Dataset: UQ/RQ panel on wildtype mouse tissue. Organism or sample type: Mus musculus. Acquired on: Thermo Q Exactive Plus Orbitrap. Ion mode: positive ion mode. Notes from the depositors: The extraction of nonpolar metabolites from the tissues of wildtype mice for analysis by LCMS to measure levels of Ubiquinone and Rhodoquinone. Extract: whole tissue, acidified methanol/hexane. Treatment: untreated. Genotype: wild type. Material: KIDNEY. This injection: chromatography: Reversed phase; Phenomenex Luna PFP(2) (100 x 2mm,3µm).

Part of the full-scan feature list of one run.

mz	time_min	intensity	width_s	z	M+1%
654.564	4.28	3.2e4	4	-	-
937.741	4.28	2.9e4	6	-	-
714.549	4.28	2.9e4	4	-	-
938.711	4.28	2.7e4	6	-	-
870.726	4.28	2.6e4	8	-	-
696.602	4.28	2.5e4	7	-	-
881.136	4.28	2.4e4	7	2	164
833.582	4.28	2.1e4	4	-	-
847.620	4.28	2.1e4	10	-	-
905.653	4.28	1.9e4	6	-	-
839.136	4.28	1.8e4	5	-	-
795.087	4.28	1.8e4	12	-	-
657.514	4.29	6.1e4	8	-	-
866.677	4.29	5.1e4	14	-	-
824.653	4.29	4.2e4	6	-	-
729.557	4.29	3.5e4	17	-	-
683.522	4.29	3.2e4	9	-	-
940.739	4.29	2.7e4	13	-	-
816.640	4.29	2.7e4	4	-	-
817.592	4.29	2.5e4	14	-	-
811.579	4.29	2.3e4	6	-	-
876.651	4.29	2.2e4	11	-	-
927.691	4.29	2.0e4	7	-	-
604.456	4.30	6.0e4	12	-	-
867.688	4.30	5.8e4	10	-	-
988.731	4.30	4.4e4	10	1	69
752.541	4.30	4.4e4	4	-	-
771.606	4.30	4.2e4	9	-	-
785.590	4.30	4.1e4	9	-	-
796.643	4.30	4.0e4	6	-	-
685.553	4.30	3.8e4	13	-	-
622.547	4.30	3.7e4	12	1	61
738.641	4.30	3.7e4	10	-	-
624.556	4.30	3.7e4	9	1	49
629.519	4.30	3.4e4	10	-	-
843.626	4.30	3.2e4	7	-	-
656.620	4.30	3.1e4	4	1	42
908.698	4.30	3.0e4	7	-	-
733.541	4.30	2.9e4	6	-	-
938.728	4.30	2.9e4	13	-	-
839.659	4.30	2.9e4	6	-	-
936.725	4.30	2.7e4	10	-	-
933.704	4.30	2.6e4	9	-	-
887.661	4.30	2.5e4	7	-	-
943.706	4.30	2.4e4	7	-	-
639.583	4.30	2.4e4	13	-	-
953.716	4.30	2.2e4	9	-	-
861.618	4.30	2.1e4	10	-	-
910.170	4.30	1.8e4	9	-	-
910.695	4.31	4.1e4	6	-	-
717.564	4.31	3.8e4	11	-	-
819.672	4.31	3.6e4	7	-	-
686.397	4.31	3.6e4	20	-	-
743.574	4.31	3.4e4	3	-	-
670.519	4.31	3.2e4	3	-	-
857.673	4.31	2.8e4	10	-	-
812.661	4.31	2.6e4	12	-	-
713.550	4.31	2.5e4	6	-	-
678.578	4.31	2.4e4	4	-	-
724.621	4.31	2.4e4	7	-	-
930.687	4.31	2.2e4	5	-	-
947.722	4.31	2.1e4	14	-	-
889.663	4.31	2.1e4	7	-	-
901.643	4.31	2.0e4	9	-	-
762.565	4.31	1.8e4	4	-	-
929.671	4.31	1.8e4	8	-	-
915.687	4.32	2.6e4	14	-	-
623.541	4.32	2.2e4	6	-	-
655.493	4.32	2.2e4	17	-	-
627.498	4.32	2.1e4	10	-	-
650.559	4.33	3.2e4	9	1	50
618.482	4.33	2.9e4	15	-	-
968.723	4.33	2.3e4	6	-	-
980.724	4.33	2.0e4	6	-	-
642.212	4.34	5.5e4	2	-	-
721.055	4.34	5.5e4	10	-	-
830.657	4.34	4.6e4	8	1	79
684.539	4.34	4.5e4	7	-	-
761.581	4.34	3.3e4	6	-	-
809.661	4.34	2.6e4	3	-	-
820.648	4.34	2.5e4	6	-	-
946.721	4.34	2.4e4	4	-	-
886.682	4.34	2.0e4	7	-	-
975.741	4.34	2.0e4	8	-	-
649.543	4.34	1.9e4	6	-	-
722.036	4.34	1.8e4	7	1	67
696.474	4.36	5.6e4	3	-	-
724.499	4.36	4.9e4	4	-	-
694.604	4.36	4.7e4	9	1	50
850.682	4.36	3.6e4	5	-	-
756.601	4.36	3.6e4	7	-	-
828.682	4.36	3.2e4	7	-	-
654.581	4.36	2.5e4	6	-	-
994.719	4.37	6.9e4	7	-	-
954.729	4.37	3.6e4	9	-	-
837.134	4.37	3.2e4	6	-	-
814.639	4.37	2.6e4	3	-	-
751.520	4.37	2.5e4	6	-	-
727.564	4.37	2.3e4	10	-	-
930.671	4.37	1.8e4	6	-	-
753.540	4.38	5.9e4	4	-	-
752.513	4.38	4.1e4	8	-	-
825.668	4.38	3.4e4	9	-	-
761.572	4.38	3.3e4	6	-	-
660.486	4.38	3.0e4	10	-	-
904.644	4.38	2.5e4	6	-	-
630.509	4.38	2.3e4	9	-	-
802.668	4.39	3.7e4	7	1	58
615.588	4.39	3.7e4	17	-	-
852.680	4.39	3.4e4	4	-	-
774.585	4.39	3.4e4	4	-	-
629.510	4.39	2.5e4	5	-	-
942.728	4.39	2.4e4	6	-	-
922.719	4.40	5.8e4	4	-	-
665.461	4.40	5.5e4	10	-	-
894.174	4.40	4.6e4	6	1	31
676.527	4.40	3.8e4	6	-	-
636.560	4.40	3.4e4	12	1	57
698.540	4.40	3.3e4	12	-	-
854.695	4.40	3.2e4	12	1	85
918.714	4.40	3.2e4	16	-	-
826.679	4.40	3.0e4	11	-	-
846.613	4.40	2.7e4	4	-	-
939.732	4.40	2.6e4	8	-	-
664.576	4.40	2.5e4	3	1	69
764.658	4.40	2.4e4	6	-	-
784.599	4.40	2.3e4	5	-	-
927.728	4.40	2.3e4	2	-	-
724.513	4.40	2.1e4	6	-	-
692.589	4.40	2.1e4	4	-	-
819.575	4.40	1.9e4	6	-	-
621.538	4.40	1.9e4	10	-	-
796.528	4.40	1.8e4	7	-	-
965.725	4.40	1.8e4	5	-	-
782.671	4.41	3.9e4	6	-	-
624.578	4.41	3.0e4	4	-	-
715.580	4.41	2.7e4	6	-	-
708.618	4.41	2.7e4	3	-	-
741.578	4.41	2.6e4	5	-	-
849.655	4.41	2.0e4	6	-	-
962.741	4.41	2.0e4	4	-	-
810.671	4.42	4.7e4	5	-	-
923.735	4.42	4.6e4	3	-	-
703.570	4.42	4.5e4	3	-	-
666.612	4.42	4.1e4	8	1	43
736.636	4.42	3.5e4	5	1	62
689.523	4.42	3.4e4	9	-	-
699.561	4.42	3.1e4	8	-	-
696.617	4.42	2.9e4	5	-	-
923.197	4.42	2.6e4	6	-	-
967.735	4.42	2.3e4	5	-	-
844.680	4.42	2.0e4	4	-	-
823.653	4.43	3.0e4	7	-	-
983.713	4.43	1.9e4	6	-	-
928.729	4.43	1.8e4	6	-	-
852.696	4.44	3.6e4	6	-	-
926.748	4.44	2.6e4	7	-	-
841.685	4.44	2.6e4	3	-	-
650.570	4.44	2.2e4	3	-	-
642.509	4.45	6.4e4	3	-	-
848.645	4.45	3.7e4	5	-	-
796.675	4.45	3.3e4	7	-	-
694.460	4.45	3.2e4	2	-	-
934.718	4.45	2.8e4	4	-	-
723.498	4.45	2.7e4	12	-	-
952.739	4.45	2.7e4	4	-	-
825.595	4.45	2.6e4	3	-	-
741.586	4.45	2.5e4	4	-	-
756.585	4.45	2.3e4	4	-	-
649.424	4.45	1.8e4	9	-	-
667.514	4.46	2.9e4	4	-	-
882.721	4.46	2.9e4	7	-	-
980.751	4.46	2.1e4	4	-	-
677.032	4.46	1.7e4	7	-	-
883.699	4.47	3.2e4	4	-	-
661.491	4.47	2.5e4	5	-	-
692.615	4.48	3.7e4	6	-	-
762.652	4.48	2.2e4	4	-	-
735.509	4.48	1.8e4	4	-	-
736.657	4.49	5.9e4	7	1	52
642.373	4.49	3.5e4	4	-	-
873.632	4.49	2.0e4	22	-	-
704.515	4.49	1.7e4	12	-	-
879.593	4.49	1.7e4	7	-	-
638.570	4.50	6.5e4	18	-	-
666.620	4.50	5.7e4	3	-	-
780.684	4.50	5.7e4	4	-	-
950.759	4.50	5.5e4	7	-	-
716.232	4.50	5.3e4	2	1	69
958.741	4.50	5.3e4	2	-	-
694.618	4.50	5.2e4	5	1	63
788.642	4.50	5.1e4	2	-	-
678.592	4.50	5.0e4	12	-	-
751.665	4.50	4.1e4	8	-	-
764.663	4.50	3.9e4	4	-	-
930.711	4.50	3.2e4	6	-	-
640.598	4.50	2.8e4	7	-	-
748.536	4.50	2.6e4	7	-	-
983.729	4.50	2.6e4	7	-	-
709.638	4.50	2.5e4	3	-	-
